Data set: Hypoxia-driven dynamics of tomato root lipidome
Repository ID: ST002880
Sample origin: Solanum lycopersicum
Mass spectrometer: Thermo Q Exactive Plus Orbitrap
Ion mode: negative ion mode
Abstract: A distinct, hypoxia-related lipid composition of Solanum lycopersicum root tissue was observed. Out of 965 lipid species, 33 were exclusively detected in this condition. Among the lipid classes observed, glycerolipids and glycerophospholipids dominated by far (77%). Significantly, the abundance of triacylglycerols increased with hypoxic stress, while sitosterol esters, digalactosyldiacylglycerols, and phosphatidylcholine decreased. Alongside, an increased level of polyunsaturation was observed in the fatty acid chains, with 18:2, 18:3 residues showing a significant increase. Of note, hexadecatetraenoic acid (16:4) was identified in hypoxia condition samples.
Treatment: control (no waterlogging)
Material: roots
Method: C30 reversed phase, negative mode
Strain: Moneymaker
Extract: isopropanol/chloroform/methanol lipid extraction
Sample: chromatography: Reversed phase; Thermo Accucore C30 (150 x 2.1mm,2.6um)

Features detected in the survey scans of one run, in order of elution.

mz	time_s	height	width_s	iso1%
335.856	1802	8.5e4	139	-
112.980	1812	2.0e5	40	-
150.888	1816	7.2e4	39	-
211.850	1817	3.8e5	141	-
214.846	1817	3.4e5	158	-
136.890	1817	2.3e5	397	-
216.848	1817	1.5e5	145	-
213.847	1817	1.4e5	140	-
334.855	1817	1.3e5	268	-
179.840	1817	1.2e5	105	14
176.858	1817	1.1e5	138	-
179.859	1817	8.8e4	96	-
137.023	1817	8.6e4	778	-
119.946	1817	5.8e4	51	-
178.858	1819	1.6e5	117	-
299.919	1819	1.4e5	292	16
333.856	1819	1.1e5	322	-
330.857	1819	1.0e5	163	-
182.856	1819	8.5e4	99	-
196.854	1819	6.2e4	87	-
113.024	1820	1.1e5	9	-
112.946	1822	1.7e5	17	-
112.980	1824	2.0e5	17	-
174.860	1825	1.6e5	132	-
193.815	1826	9.8e4	73	-
162.838	1826	5.7e4	74	-
181.837	1828	1.2e5	90	-
211.846	1828	1.0e5	103	-
112.945	1831	1.8e5	16	-
201.801	1833	1.9e5	84	-
239.760	1833	5.5e4	58	-
112.980	1836	2.0e5	25	-
321.814	1836	1.7e5	160	-
243.755	1840	6.1e4	79	-
367.907	1840	5.7e4	177	-
319.817	1841	1.9e5	142	-
241.758	1842	8.8e4	85	-
160.841	1842	6.1e4	79	-
323.811	1842	6.0e4	138	-
113.024	1843	1.4e5	9	-
